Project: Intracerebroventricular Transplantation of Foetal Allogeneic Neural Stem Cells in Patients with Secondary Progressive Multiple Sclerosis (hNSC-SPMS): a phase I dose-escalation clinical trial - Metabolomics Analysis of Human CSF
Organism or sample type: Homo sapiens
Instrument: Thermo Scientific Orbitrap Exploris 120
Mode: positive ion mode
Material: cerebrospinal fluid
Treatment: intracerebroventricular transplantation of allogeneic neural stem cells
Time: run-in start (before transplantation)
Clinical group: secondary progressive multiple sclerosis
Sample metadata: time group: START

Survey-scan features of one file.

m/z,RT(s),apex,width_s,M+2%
225.0345,41,1.6e6,1,-
248.9989,41,1.4e6,2,-
550.6082,41,1.4e6,1,-
782.4425,41,1.3e6,2,-
260.8148,41,1.3e6,2,-
306.9575,41,1.1e6,2,-
780.4455,41,1.1e6,2,-
364.9161,41,1.1e6,2,-
784.4398,41,9.2e5,2,-
366.9132,41,9.1e5,2,-
388.7119,41,8.8e5,1,-
390.7091,41,8.5e5,1,-
424.8719,41,8.4e5,2,-
203.0525,41,8.2e7,1,1
104.1071,41,2.9e7,1,-
147.0764,41,1.7e7,1,-
205.0681,41,7.1e6,1,-
175.0576,41,5.0e6,1,-
383.1160,41,4.2e6,1,-
318.9698,41,3.9e6,1,70
494.8429,41,3.7e6,1,68
376.9285,41,3.2e6,1,98
492.8458,41,2.4e6,1,-
120.0656,41,1.4e6,1,-
668.7189,41,1.1e6,1,-
670.7160,41,1.1e6,1,-
610.7602,41,1.1e6,1,-
188.1393,41,1.0e6,1,-
552.8017,41,9.9e5,1,-
612.7571,41,9.6e5,1,-
164.0294,41,8.4e5,2,-
163.1158,42,2.1e6,1,-
380.9225,42,9.3e5,1,-
114.0663,42,4.7e7,1,1
132.0768,42,2.7e7,1,1
227.1250,42,2.3e7,1,-
74.0601,42,1.4e7,1,-
136.0482,42,6.6e6,1,-
181.0083,42,3.0e6,1,-
249.1070,42,1.2e6,1,-
238.9669,42,8.6e5,1,-
144.0655,42,8.6e5,2,-
332.0952,42,8.3e5,2,-
121.0721,42,6.4e6,1,-
154.0587,42,2.3e6,1,-
198.0873,42,1.3e6,1,-
215.0161,43,4.2e7,1,-
204.1229,43,3.8e7,1,-
236.9981,43,2.1e7,1,-
132.1019,43,1.8e7,1,-
118.0864,43,1.5e7,1,4
144.1019,43,5.4e6,1,-
182.0811,43,4.8e6,1,-
130.0500,43,4.6e6,1,-
247.0424,43,3.9e6,1,3
160.1332,43,3.9e6,1,-
262.1285,43,3.7e6,1,-
261.0580,43,3.0e6,1,-
169.0356,43,2.9e6,1,-
86.0966,43,2.3e6,1,-
218.1386,43,2.1e6,1,-
150.0583,43,2.0e6,1,-
327.0799,43,1.9e6,1,-
282.1196,43,1.6e6,1,-
159.0277,43,1.5e6,1,-
384.1148,43,1.3e6,1,-
72.0807,43,1.2e6,1,-
137.0458,43,1.2e6,1,-
305.0978,43,1.0e6,1,-
276.1441,43,1.0e6,1,-
232.1543,43,9.4e5,1,-
211.0689,43,9.1e5,1,-
252.9720,43,9.0e5,1,-
314.0846,43,8.7e5,1,-
165.0546,43,8.6e5,1,-
171.1128,43,8.6e5,1,-
274.0921,43,8.5e5,1,-
166.0862,43,4.8e6,1,-
135.0029,43,9.9e5,2,-
172.9563,48,2.2e6,9,33
172.9769,52,1.5e6,5,-
169.0356,54,1.4e6,1,-
150.0583,54,2.7e6,1,-
215.0161,55,4.1e7,1,1
287.9801,55,7.9e6,1,11
438.9807,55,4.8e6,1,18
210.0609,55,3.2e6,1,-
137.0459,55,2.2e6,1,-
437.9730,55,1.8e6,1,-
129.0184,55,1.7e6,1,-
175.0237,55,9.2e5,1,-
147.0288,55,9.1e5,1,-
335.9775,55,8.9e5,1,-
371.1013,55,2.0e6,68,-
153.0407,55,1.5e6,1,-
242.9825,55,1.2e6,2,-
177.1022,55,8.4e6,1,-
182.0811,55,6.4e6,2,-
130.0500,55,2.9e6,2,-
165.0546,55,1.2e6,2,-
172.9770,57,1.3e6,9,-
313.2738,60,8.2e5,67,-
132.1020,60,9.6e6,8,-
86.0966,60,1.5e6,7,-
331.2844,61,1.7e6,66,-
90.5260,68,8.1e5,58,-
463.1309,69,8.6e5,64,-
99.0138,73,1.3e6,56,-
97.5146,79,1.1e6,64,-
141.9586,85,3.1e6,55,-
159.9692,85,1.3e6,55,-
99.5124,87,2.9e6,63,-
166.0862,87,4.8e6,14,-
100.5101,89,1.2e6,61,-
158.9613,89,2.3e6,45,-
87.0042,90,1.1e6,53,-
145.0496,102,8.8e5,68,-
384.1151,104,3.6e6,1,-
185.1284,107,4.5e6,1,-
207.1103,107,2.7e6,1,-
121.9663,107,8.9e5,4,-
205.0971,107,1.7e7,1,-
188.0705,107,1.4e7,1,-
74.0965,107,2.4e6,55,-
432.0473,107,1.1e6,1,-
95.0606,108,2.4e6,2,-
214.0629,108,1.8e6,1,-
247.1442,109,7.8e6,1,-
269.1261,109,2.5e6,1,-
246.1701,109,1.2e6,1,-
130.1592,109,2.7e6,2,-
891.5136,109,1.4e6,1,-
891.7139,109,1.2e6,1,-
891.5802,109,1.1e6,1,-
955.1210,109,1.1e6,1,-
891.4467,109,1.0e6,1,-
954.0498,109,9.3e5,1,-
955.1921,109,9.1e5,1,-
834.9830,109,8.9e5,1,-
955.3357,109,8.8e5,1,-
835.9191,109,8.6e5,1,-
891.6471,109,8.6e5,1,-
835.8567,109,8.4e5,1,-
890.4469,109,8.4e5,1,-
836.0442,109,8.3e5,1,-
955.2642,109,8.3e5,1,-
954.1200,109,8.2e5,1,-
256.0152,110,2.0e8,1,64
260.0091,110,2.0e7,1,-
513.0203,110,5.4e6,1,-
511.0233,110,4.4e6,1,-
257.0129,110,2.9e6,1,-
241.2037,110,2.2e6,1,-
259.0094,110,2.0e6,1,-
277.9971,110,1.2e6,1,-
279.9941,110,8.5e5,1,-
114.0915,110,9.7e5,1,-
98.5122,110,1.9e7,66,-
74.0965,110,3.0e6,6,-
202.0475,111,1.6e6,1,-
163.0390,111,9.5e5,1,-
156.1019,111,3.7e6,1,-
180.1019,111,1.3e6,1,-
146.0600,112,8.1e5,1,-
113.9638,113,3.8e6,11,-
171.0992,113,3.0e6,1,-
99.0139,113,1.2e6,9,-
89.5069,113,9.8e6,66,-
112.0181,114,1.6e6,16,-
154.9902,114,3.8e6,13,-
110.0202,115,1.9e7,14,-
118.5278,115,8.2e5,66,-
403.2328,115,5.3e6,85,-
109.0226,115,1.1e6,14,-
246.2428,115,8.6e5,1,-
99.5124,115,1.2e6,5,-
111.0204,116,4.1e6,15,-
167.0554,117,6.6e6,1,6
182.9851,117,6.3e6,2,10
149.0449,117,5.3e6,1,6
190.0714,117,3.3e6,1,6
141.9587,117,2.9e6,2,-
159.9692,117,9.2e5,8,-
110.5218,117,1.7e6,14,-
163.1329,117,1.2e6,2,-
185.1148,118,6.0e6,2,-
425.2148,118,1.9e6,21,-
229.1410,118,8.4e5,1,-
114.0735,119,1.4e7,1,4
274.2741,119,4.1e6,1,-
144.9822,120,1.5e7,18,-
244.1907,120,1.7e6,1,-
266.1727,120,1.0e6,1,-
405.2847,120,8.3e5,2,-
146.9803,121,7.2e6,18,-
226.1801,121,1.8e6,1,-
427.2667,121,6.7e6,2,3
387.2743,121,9.8e5,2,-
300.2898,121,9.6e5,1,-
213.1097,123,1.5e6,2,-
